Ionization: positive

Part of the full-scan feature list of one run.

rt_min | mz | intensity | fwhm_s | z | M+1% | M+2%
2.44 | 186.960 | 3.0e1 | 10 | - | - | -
2.47 | 145.927 | 1.5e1 | 6 | - | - | -
2.48 | 115.968 | 1.3e1 | 5 | - | - | -
2.48 | 186.143 | 1.1e1 | 6 | - | - | -
2.49 | 111.021 | 2.3e1 | 3 | - | - | -
2.49 | 130.970 | 4.1e1 | 3 | - | - | -
2.54 | 189.954 | 1.6e1 | 3 | - | - | -
2.55 | 149.058 | 4.5e1 | 4 | 1 | 16 | -
2.56 | 131.048 | 6.0e1 | 2 | - | - | -
2.56 | 103.055 | 3.8e1 | 3 | - | - | -
2.56 | 107.048 | 1.7e1 | 2 | - | - | -
2.56 | 139.023 | 1.3e1 | 4 | - | - | -
2.58 | 338.102 | 2.1e1 | 4 | - | - | -
2.58 | 745.382 | 1.8e1 | 5 | - | - | -
2.60 | 434.160 | 2.6e1 | 3 | - | - | -
2.62 | 128.951 | 4.0e1 | 28 | - | - | -
2.63 | 115.964 | 1.1e1 | 12 | - | - | -
2.65 | 145.932 | 1.7e1 | 8 | - | - | -
2.65 | 317.179 | 1.3e1 | 4 | - | - | -
2.66 | 422.153 | 2.0e1 | 4 | - | - | -
2.66 | 369.992 | 4.2e1 | 2 | - | - | -
2.67 | 112.958 | 1.1e1 | 4 | - | - | -
2.68 | 130.968 | 4.7e1 | 29 | - | - | -
2.68 | 433.194 | 2.2e1 | 3 | - | - | -
2.68 | 117.938 | 1.3e1 | 9 | - | - | -
2.69 | 186.957 | 2.5e1 | 6 | - | - | -
2.71 | 158.003 | 1.2e1 | 7 | - | - | -
2.71 | 242.099 | 6.1e1 | 3 | - | - | -
2.71 | 422.158 | 3.2e1 | 3 | - | - | -
2.72 | 308.090 | 5.7e1 | 3 | - | - | -
2.73 | 111.980 | 1.1e1 | 5 | - | - | -
2.76 | 112.956 | 1.2e1 | 8 | - | - | -
2.77 | 158.083 | 1.4e1 | 6 | - | - | -
2.79 | 159.032 | 2.6e1 | 2 | - | - | -
2.79 | 260.162 | 2.4e1 | 3 | - | - | -
2.79 | 242.152 | 1.5e1 | 2 | - | - | -
2.79 | 114.972 | 1.4e1 | 4 | - | - | -
2.79 | 115.966 | 1.2e1 | 5 | - | - | -
2.80 | 322.211 | 1.2e1 | 4 | - | - | -
2.86 | 233.148 | 4.6e1 | 3 | - | - | -
2.86 | 159.028 | 2.9e1 | 2 | - | - | -
2.86 | 159.964 | 1.0e1 | 5 | - | - | -
2.87 | 115.962 | 1.2e1 | 2 | - | - | -
2.88 | 189.121 | 2.3e1 | 2 | - | - | -
2.90 | 110.018 | 1.1e1 | 5 | - | - | -
2.91 | 363.153 | 1.4e1 | 3 | - | - | -
2.92 | 111.019 | 2.7e1 | 8 | - | - | -
2.92 | 186.958 | 2.3e1 | 7 | - | - | -
2.92 | 112.014 | 1.1e1 | 4 | - | - | -
2.95 | 113.963 | 4.9e1 | 3 | - | - | -
2.97 | 112.017 | 1.1e1 | 4 | - | - | -
2.98 | 113.964 | 5.1e1 | 62 | - | - | -
3.02 | 128.953 | 3.4e1 | 6 | - | - | -
3.02 | 141.962 | 3.3e1 | 4 | - | - | -
3.02 | 114.969 | 1.2e1 | 7 | - | - | -
3.02 | 146.058 | 1.1e1 | 3 | - | - | -
3.03 | 186.955 | 2.6e1 | 7 | 1 | 15 | -
3.03 | 143.958 | 1.0e1 | 4 | - | - | -
3.04 | 298.095 | 4.6e1 | 3 | - | - | -
3.07 | 186.959 | 2.2e1 | 10 | - | - | -
3.08 | 231.167 | 3.4e1 | 4 | - | - | -
3.09 | 229.153 | 3.3e1 | 4 | - | - | -
3.09 | 253.112 | 3.0e1 | 2 | - | - | -
3.09 | 115.963 | 1.4e1 | 8 | - | - | -
3.09 | 112.956 | 1.3e1 | 5 | - | - | -
3.10 | 229.156 | 3.7e1 | 7 | - | - | -
3.10 | 141.958 | 3.7e1 | 5 | - | - | -
3.13 | 157.084 | 1.7e1 | 2 | - | - | -
3.15 | 265.156 | 1.2e1 | 4 | - | - | -
3.18 | 130.064 | 1.6e1 | 4 | - | - | -
3.20 | 146.062 | 4.1e1 | 4 | - | - | -
3.20 | 192.067 | 2.2e1 | 4 | - | - | -
3.24 | 249.075 | 2.8e1 | 4 | - | - | -
3.24 | 406.127 | 2.7e1 | 4 | - | - | -
3.24 | 111.018 | 2.6e1 | 7 | - | - | -
3.25 | 166.084 | 1.3e1 | 4 | - | - | -
3.25 | 743.206 | 1.2e1 | 3 | - | - | -
3.26 | 158.009 | 1.2e1 | 4 | - | - | -
3.30 | 115.967 | 1.2e1 | 8 | - | - | -
3.31 | 114.970 | 1.3e1 | 13 | - | - | -
3.35 | 757.209 | 2.7e1 | 2 | - | - | -
3.35 | 265.154 | 2.2e1 | 5 | - | - | -
3.35 | 283.172 | 1.2e1 | 5 | - | - | -
3.37 | 573.245 | 1.8e1 | 4 | - | - | -
3.37 | 581.151 | 3.2e1 | 4 | - | - | -
3.38 | 599.158 | 4.3e1 | 5 | 1 | 36 | -
3.38 | 581.143 | 3.1e1 | 3 | - | - | -
3.39 | 551.917 | 1.3e1 | 3 | - | - | -
3.40 | 111.020 | 2.6e1 | 17 | - | - | -
3.41 | 113.964 | 5.1e1 | 25 | - | - | -
3.42 | 111.981 | 1.8e1 | 5 | - | - | -
3.43 | 130.969 | 4.2e1 | 6 | - | - | -
3.43 | 115.962 | 1.2e1 | 7 | - | - | -
3.47 | 693.074 | 2.0e1 | 5 | - | - | -
3.48 | 787.214 | 2.9e1 | 4 | - | - | -
3.49 | 186.959 | 2.8e1 | 16 | - | - | -
3.50 | 374.228 | 1.4e1 | 4 | - | - | -
3.53 | 128.951 | 4.4e1 | 42 | - | - | -
3.54 | 145.934 | 1.4e1 | 6 | - | - | -
3.57 | 457.101 | 1.8e1 | 8 | - | - | -
3.58 | 111.017 | 2.6e1 | 11 | - | - | -
3.60 | 436.169 | 4.1e1 | 8 | - | - | -
3.60 | 111.984 | 1.3e1 | 7 | - | - | -
3.60 | 645.098 | 1.1e1 | 3 | - | - | -
3.61 | 579.129 | 5.6e1 | 4 | - | - | -
3.61 | 604.134 | 4.8e1 | 4 | - | - | -
3.61 | 608.096 | 4.2e1 | 2 | - | - | -
3.61 | 634.051 | 3.5e1 | 4 | - | - | -
3.65 | 177.053 | 5.7e1 | 4 | - | - | -
3.66 | 141.958 | 3.0e1 | 12 | - | - | -
3.67 | 489.102 | 1.5e1 | 3 | - | - | -
3.68 | 468.118 | 2.0e1 | 3 | - | - | -
3.70 | 147.043 | 1.5e1 | 4 | - | - | -
3.71 | 401.158 | 3.4e1 | 3 | - | - | -
3.72 | 773.197 | 2.0e1 | 3 | - | - | -
3.72 | 744.203 | 1.5e1 | 3 | - | - | -
3.73 | 243.049 | 2.5e1 | 3 | - | - | -
3.77 | 141.961 | 3.0e1 | 10 | - | - | -
3.77 | 112.960 | 1.3e1 | 4 | - | - | -
3.77 | 112.016 | 1.1e1 | 12 | - | - | -
3.79 | 636.087 | 2.6e1 | 6 | - | - | -
3.80 | 607.596 | 6.1e1 | 3 | - | - | -
3.80 | 338.546 | 3.1e1 | 2 | - | - | -
3.80 | 1763.399 | 3.0e1 | 4 | - | - | -
3.80 | 339.552 | 1.3e1 | 6 | - | - | -
3.81 | 1796.361 | 3.9e1 | 3 | 1 | 66 | -
3.81 | 924.629 | 2.3e1 | 5 | - | - | -
3.81 | 609.594 | 1.7e1 | 4 | - | - | -
3.81 | 601.099 | 1.6e1 | 4 | - | - | -
3.81 | 600.116 | 2.6e1 | 5 | 2 | 56 | -
3.81 | 619.100 | 2.1e1 | 5 | - | - | -
3.83 | 111.021 | 2.4e1 | 6 | - | - | -
3.85 | 139.025 | 1.0e1 | 5 | - | - | -
3.86 | 318.028 | 1.9e1 | 3 | - | - | -
3.87 | 409.182 | 5.6e1 | 5 | - | - | -
3.87 | 600.604 | 2.5e1 | 3 | - | - | -
3.87 | 225.146 | 1.7e1 | 2 | - | - | -
3.87 | 189.126 | 1.2e1 | 2 | - | - | -
3.88 | 1145.285 | 4.2e1 | 2 | - | - | -
3.88 | 592.608 | 1.7e1 | 2 | - | - | -
3.88 | 1199.239 | 1.6e1 | 5 | - | - | -
3.89 | 548.152 | 4.7e1 | 2 | - | - | -
3.89 | 440.116 | 1.5e1 | 6 | - | - | -
3.90 | 588.149 | 3.8e1 | 4 | - | - | -
3.91 | 723.090 | 5.4e1 | 3 | - | - | -
3.91 | 141.958 | 2.8e1 | 8 | - | - | -
3.92 | 649.116 | 3.0e1 | 3 | - | - | -
3.93 | 627.150 | 5.0e1 | 3 | - | - | -
3.93 | 447.089 | 2.7e1 | 4 | - | - | -
3.96 | 787.208 | 1.9e1 | 4 | - | - | -
3.97 | 177.055 | 1.4e1 | 4 | - | - | -
3.97 | 154.988 | 1.1e1 | 5 | - | - | -
3.98 | 291.173 | 4.2e1 | 5 | - | - | -
3.98 | 422.154 | 3.6e1 | 4 | - | - | -
3.99 | 130.965 | 3.9e1 | 5 | - | - | -
4.00 | 130.967 | 4.2e1 | 12 | - | - | -
4.00 | 582.153 | 4.1e1 | 4 | - | - | -
4.03 | 186.957 | 3.0e1 | 12 | - | - | -
4.03 | 209.148 | 2.4e1 | 2 | - | - | -
4.03 | 516.300 | 1.2e1 | 3 | - | - | -
4.04 | 561.040 | 1.4e1 | 3 | - | - | -
4.05 | 1187.215 | 2.1e1 | 3 | - | - | -
4.06 | 664.062 | 5.1e1 | 4 | - | - | -
4.06 | 330.548 | 2.5e1 | 4 | - | - | -
4.06 | 618.550 | 1.3e1 | 4 | - | - | -
4.07 | 665.076 | 4.2e1 | 4 | - | - | -
4.07 | 445.106 | 4.0e1 | 3 | 1 | 36 | -
4.07 | 603.107 | 3.1e1 | 4 | - | - | -
4.08 | 568.972 | 4.3e1 | 4 | - | - | -
4.08 | 958.143 | 4.1e1 | 3 | - | - | -
4.08 | 1294.211 | 2.0e1 | 4 | - | - | -
4.08 | 727.208 | 5.1e1 | 4 | - | - | -
4.08 | 478.560 | 2.1e1 | 3 | - | - | -
4.09 | 787.217 | 4.7e1 | 3 | - | - | -
4.09 | 436.004 | 3.0e1 | 4 | - | - | -
4.10 | 361.051 | 3.6e1 | 3 | - | - | -
4.10 | 699.111 | 2.7e1 | 3 | - | - | -
4.11 | 322.178 | 2.6e1 | 3 | - | - | -
4.11 | 728.205 | 1.2e1 | 4 | - | - | -
4.11 | 111.983 | 1.1e1 | 8 | - | - | -
4.13 | 431.094 | 6.0e1 | 3 | - | - | -
4.13 | 151.039 | 3.4e1 | 4 | - | - | -
4.13 | 610.264 | 2.5e1 | 5 | - | - | -
4.13 | 481.092 | 2.1e1 | 4 | - | - | -
4.14 | 141.957 | 2.5e1 | 8 | - | - | -
4.14 | 186.958 | 2.3e1 | 16 | - | - | -
4.14 | 581.139 | 2.2e1 | 3 | - | - | -
4.14 | 1035.230 | 1.6e1 | 4 | - | - | -
4.14 | 159.104 | 2.7e1 | 3 | - | - | -
4.15 | 618.063 | 6.2e1 | 4 | - | - | -
4.15 | 603.113 | 1.4e1 | 4 | - | - | -
4.15 | 565.827 | 1.2e1 | 4 | - | - | -
4.16 | 619.074 | 4.2e1 | 4 | - | - | -
4.16 | 1182.198 | 3.7e1 | 4 | - | - | -
4.16 | 618.561 | 1.4e1 | 4 | - | - | -
4.17 | 592.106 | 2.3e1 | 4 | - | - | -
4.17 | 330.549 | 2.0e1 | 4 | 2 | 51 | -
4.17 | 551.145 | 1.7e1 | 5 | - | - | -
4.17 | 660.077 | 1.3e1 | 3 | - | - | -
4.17 | 659.092 | 1.3e1 | 3 | - | - | -
4.18 | 566.546 | 2.8e1 | 2 | - | - | -
4.18 | 569.174 | 2.0e1 | 5 | - | - | -
4.18 | 591.592 | 1.7e1 | 3 | - | - | -
4.19 | 141.959 | 3.1e1 | 14 | - | - | -
4.19 | 375.124 | 2.5e1 | 3 | - | - | -
4.20 | 181.053 | 3.4e1 | 3 | - | - | -
4.22 | 757.221 | 1.7e1 | 8 | - | - | -
4.24 | 481.256 | 2.5e1 | 3 | - | - | -
4.25 | 145.931 | 1.3e1 | 4 | - | - | -
4.25 | 610.261 | 2.0e1 | 3 | - | - | -
4.25 | 114.970 | 1.4e1 | 2 | - | - | -
4.26 | 593.150 | 2.3e1 | 4 | - | - | -
4.28 | 341.138 | 1.3e1 | 3 | - | - | -
4.29 | 633.122 | 2.9e1 | 2 | - | - | -
4.29 | 533.159 | 2.2e1 | 4 | - | - | -
4.29 | 435.209 | 1.3e1 | 3 | - | - | -
4.30 | 529.034 | 3.7e1 | 3 | 1 | 32 | -
4.30 | 619.135 | 2.9e1 | 2 | - | - | -
4.30 | 594.321 | 2.7e1 | 4 | - | - | -
4.30 | 325.043 | 1.4e1 | 5 | - | - | -
4.30 | 110.017 | 1.1e1 | 5 | - | - | -
4.31 | 593.158 | 1.6e1 | 3 | - | - | -
4.31 | 567.161 | 1.2e1 | 4 | - | - | -
4.33 | 154.988 | 1.2e1 | 6 | - | - | -
4.34 | 130.967 | 5.7e1 | 26 | - | - | -
4.35 | 611.151 | 3.7e1 | 9 | - | - | -
4.35 | 815.220 | 2.7e1 | 3 | - | - | -
4.35 | 112.012 | 1.9e1 | 4 | - | - | -
4.38 | 567.151 | 1.5e1 | 4 | - | - | -
4.39 | 518.224 | 2.8e1 | 3 | - | - | -
4.40 | 139.989 | 1.1e1 | 3 | - | - | -
4.41 | 819.202 | 6.0e1 | 4 | - | - | -
4.41 | 801.185 | 5.0e1 | 3 | 1 | 63 | -
4.41 | 664.080 | 3.2e1 | 3 | - | - | -
4.42 | 1302.245 | 6.1e1 | 3 | - | - | -
4.42 | 841.121 | 5.1e1 | 3 | - | - | -
4.42 | 820.191 | 3.4e1 | 3 | - | - | -
4.42 | 623.123 | 2.5e1 | 4 | - | - | -
4.42 | 593.149 | 2.3e1 | 6 | - | - | -
4.42 | 421.056 | 2.1e1 | 4 | - | - | -
4.42 | 340.045 | 1.9e1 | 4 | - | - | -
4.42 | 373.248 | 1.7e1 | 2 | - | - | -
4.43 | 1271.335 | 4.7e1 | 4 | - | - | -
4.43 | 785.182 | 3.4e1 | 3 | - | - | -
4.43 | 663.132 | 1.9e1 | 4 | - | - | -
4.44 | 219.103 | 2.6e1 | 3 | - | - | -
4.44 | 177.053 | 1.6e1 | 3 | - | - | -
4.46 | 557.119 | 2.5e1 | 3 | - | - | -
4.46 | 804.420 | 1.3e1 | 4 | - | - | -
4.50 | 141.959 | 3.3e1 | 13 | - | - | -
4.50 | 112.960 | 1.1e1 | 5 | - | - | -
4.51 | 145.931 | 1.2e1 | 7 | - | - | -
4.51 | 772.200 | 1.1e1 | 4 | - | - | -
4.52 | 112.015 | 1.2e1 | 7 | - | - | -
4.52 | 566.159 | 1.6e1 | 4 | - | - | -
4.53 | 110.018 | 1.4e1 | 10 | - | - | -
4.54 | 715.140 | 4.0e1 | 5 | - | - | -
4.54 | 579.160 | 3.1e1 | 7 | - | - | -
4.55 | 279.171 | 5.2e1 | 2 | - | - | -
4.55 | 594.148 | 1.1e1 | 4 | - | - | -
4.56 | 593.153 | 3.3e1 | 6 | - | - | -
4.56 | 569.313 | 2.4e1 | 2 | - | - | -
4.57 | 609.174 | 2.8e1 | 3 | - | - | -
4.58 | 757.192 | 4.9e1 | 4 | - | - | -
4.58 | 344.249 | 1.2e1 | 3 | - | - | -
4.59 | 302.207 | 1.2e1 | 3 | - | - | -
4.59 | 114.969 | 1.1e1 | 3 | - | - | -
4.60 | 788.188 | 2.2e1 | 5 | - | - | -
4.61 | 159.960 | 1.1e1 | 4 | - | - | -
4.62 | 612.169 | 1.3e1 | 5 | - | - | -
4.62 | 111.986 | 1.2e1 | 8 | - | - | -
4.63 | 143.960 | 1.1e1 | 5 | - | - | -
4.63 | 611.154 | 2.1e1 | 7 | - | - | -
4.64 | 233.076 | 2.9e1 | 2 | - | - | -
4.64 | 611.147 | 2.2e1 | 4 | - | - | -
4.65 | 559.156 | 3.3e1 | 4 | - | - | -
4.65 | 1063.370 | 1.4e1 | 2 | - | - | -
4.65 | 340.143 | 1.3e1 | 4 | - | - | -
4.66 | 358.139 | 6.2e1 | 3 | - | - | -
4.66 | 137.060 | 2.6e1 | 4 | - | - | -
4.66 | 626.197 | 1.3e1 | 5 | - | - | -
4.67 | 609.180 | 3.3e1 | 3 | - | - | -
4.68 | 577.146 | 3.4e1 | 10 | - | - | -
4.68 | 289.987 | 2.3e1 | 2 | - | - | -
4.70 | 115.966 | 1.1e1 | 5 | - | - | -
4.71 | 171.992 | 1.2e1 | 6 | - | - | -
4.72 | 141.962 | 3.6e1 | 10 | - | - | -
4.73 | 544.043 | 3.3e1 | 3 | - | - | -
4.73 | 558.161 | 1.4e1 | 4 | - | - | -
4.73 | 110.017 | 1.3e1 | 15 | - | - | -
4.73 | 735.900 | 1.1e1 | 4 | 2 | 109 | -
4.74 | 832.241 | 1.1e1 | 4 | - | - | -
4.74 | 139.023 | 1.0e1 | 7 | - | - | -
4.74 | 154.989 | 1.0e1 | 3 | - | - | -
4.77 | 480.122 | 6.0e1 | 3 | - | - | -
4.77 | 141.958 | 2.8e1 | 8 | - | - | -
4.78 | 130.967 | 5.3e1 | 50 | - | - | -
4.79 | 171.995 | 1.1e1 | 6 | - | - | -
4.79 | 112.956 | 1.1e1 | 11 | - | - | -
4.80 | 595.171 | 4.7e1 | 5 | - | - | -
4.80 | 186.957 | 3.4e1 | 4 | - | - | -
4.81 | 578.149 | 2.3e1 | 7 | - | - | -
4.82 | 595.161 | 5.8e1 | 13 | - | - | -
4.82 | 758.015 | 1.2e1 | 3 | - | - | -
4.83 | 145.929 | 1.2e1 | 12 | - | - | -
4.85 | 165.056 | 2.6e1 | 3 | - | - | -
4.85 | 827.664 | 2.3e1 | 2 | 2 | 135 | -
4.85 | 800.203 | 4.2e1 | 3 | - | - | -
4.85 | 812.659 | 3.0e1 | 3 | - | - | -
4.85 | 857.147 | 2.1e1 | 4 | - | - | -
4.85 | 764.201 | 1.4e1 | 6 | - | - | -
4.85 | 463.115 | 1.4e1 | 5 | - | - | -
4.86 | 763.184 | 5.7e1 | 4 | - | - | -
4.86 | 332.082 | 4.9e1 | 3 | 1 | 19 | -
4.86 | 1625.344 | 3.4e1 | 3 | - | - | -
4.86 | 813.178 | 2.5e1 | 3 | - | - | -
4.86 | 1571.416 | 2.2e1 | 3 | - | - | -
4.86 | 1627.376 | 1.5e1 | 3 | - | - | -
4.86 | 839.625 | 1.2e1 | 3 | - | - | -
4.87 | 826.136 | 3.8e1 | 5 | - | - | -
4.87 | 678.088 | 3.2e1 | 4 | - | - | -
4.87 | 817.228 | 1.4e1 | 4 | - | - | -
4.88 | 1594.327 | 4.4e1 | 2 | 1 | 107 | 56
4.88 | 1565.351 | 3.2e1 | 2 | - | - | -
4.88 | 798.159 | 2.6e1 | 3 | - | - | -
4.88 | 1542.415 | 2.5e1 | 3 | - | - | -
4.88 | 171.992 | 1.2e1 | 4 | - | - | -
4.89 | 413.059 | 3.2e1 | 3 | - | - | -
4.89 | 785.192 | 2.8e1 | 4 | - | - | -
4.89 | 649.076 | 2.5e1 | 5 | - | - | -
4.90 | 827.126 | 3.0e1 | 4 | - | - | -
4.92 | 509.121 | 3.5e1 | 3 | - | - | -
4.92 | 463.124 | 2.2e1 | 5 | - | - | -
4.93 | 145.930 | 1.2e1 | 3 | - | - | -
4.95 | 207.062 | 5.3e1 | 4 | - | - | -
4.96 | 141.959 | 3.6e1 | 7 | - | - | -
4.96 | 580.165 | 4.7e1 | 4 | - | - | -
4.96 | 677.203 | 3.9e1 | 2 | - | - | -
4.96 | 273.164 | 1.5e1 | 4 | - | - | -
4.97 | 401.156 | 2.8e1 | 3 | - | - | -
4.97 | 355.113 | 2.4e1 | 5 | - | - | -
5.01 | 595.166 | 5.5e1 | 8 | - | - | -
5.01 | 115.966 | 1.3e1 | 12 | - | - | -
5.01 | 169.978 | 1.2e1 | 4 | - | - | -
5.03 | 493.138 | 2.2e1 | 3 | - | - | -
5.03 | 569.313 | 1.7e1 | 4 | - | - | -
5.03 | 516.185 | 1.2e1 | 3 | - | - | -
5.04 | 661.167 | 4.3e1 | 3 | - | - | -
5.04 | 594.275 | 2.9e1 | 13 | - | - | -
5.04 | 734.140 | 2.5e1 | 3 | - | - | -
5.04 | 114.969 | 1.2e1 | 2 | - | - | -
5.04 | 641.462 | 1.0e1 | 3 | - | - | -
5.05 | 331.081 | 2.0e1 | 3 | - | - | -
5.05 | 117.937 | 1.1e1 | 6 | - | - | -
5.06 | 594.262 | 3.8e1 | 7 | - | - | -
5.06 | 655.184 | 2.5e1 | 3 | - | - | -
5.06 | 596.279 | 1.5e1 | 6 | 1 | 33 | -
5.07 | 112.015 | 1.8e1 | 20 | - | - | -
5.09 | 110.018 | 1.6e1 | 3 | - | - | -
5.09 | 159.964 | 1.2e1 | 4 | - | - | -
5.11 | 447.180 | 3.7e1 | 2 | - | - | -
5.12 | 479.121 | 1.1e1 | 2 | - | - | -
5.12 | 115.967 | 1.2e1 | 8 | - | - | -
5.13 | 763.198 | 1.5e1 | 5 | - | - | -
5.14 | 141.958 | 3.5e1 | 9 | - | - | -
5.15 | 787.194 | 6.0e1 | 4 | 1 | 44 | -
5.15 | 158.004 | 1.1e1 | 3 | - | - | -
5.15 | 236.937 | 1.1e1 | 7 | - | - | -
5.17 | 793.185 | 1.3e1 | 3 | - | - | -
5.17 | 115.967 | 1.2e1 | 8 | - | - | -
5.20 | 503.189 | 1.8e1 | 2 | - | - | -
5.24 | 354.093 | 4.1e1 | 5 | - | - | -
5.26 | 141.962 | 3.1e1 | 7 | - | - | -
5.26 | 171.990 | 1.4e1 | 5 | - | - | -
5.26 | 858.174 | 1.2e1 | 4 | - | - | -
5.28 | 139.021 | 1.2e1 | 3 | - | - | -
5.29 | 141.958 | 3.4e1 | 3 | - | - | -
5.29 | 1499.367 | 2.6e1 | 3 | - | - | -
5.29 | 592.055 | 6.2e1 | 5 | - | - | -
5.29 | 515.116 | 3.2e1 | 3 | - | - | -
5.29 | 633.083 | 2.9e1 | 3 | - | - | -
5.29 | 1017.243 | 2.0e1 | 3 | - | - | -
5.30 | 829.180 | 5.6e1 | 6 | - | - | -
5.30 | 525.122 | 4.7e1 | 5 | - | - | -
5.30 | 771.222 | 2.7e1 | 2 | - | - | -
5.30 | 708.079 | 1.7e1 | 3 | - | - | -
5.30 | 591.071 | 1.3e1 | 5 | - | - | -
5.30 | 1038.655 | 1.3e1 | 2 | - | - | -
5.31 | 522.240 | 3.1e1 | 5 | - | - | -
5.31 | 497.248 | 2.1e1 | 4 | - | - | -
5.31 | 469.036 | 1.7e1 | 4 | - | - | -
5.33 | 830.178 | 2.0e1 | 3 | - | - | -
5.33 | 565.158 | 1.4e1 | 3 | - | - | -
5.34 | 301.069 | 4.4e1 | 3 | - | - | -
5.34 | 846.201 | 3.2e1 | 5 | - | - | -
5.34 | 558.059 | 2.2e1 | 4 | - | - | -
5.34 | 416.266 | 2.2e1 | 4 | - | - | -
5.35 | 393.185 | 5.2e1 | 3 | - | - | -
5.35 | 191.145 | 3.7e1 | 4 | - | - | -
5.37 | 815.189 | 2.0e1 | 5 | - | - | -
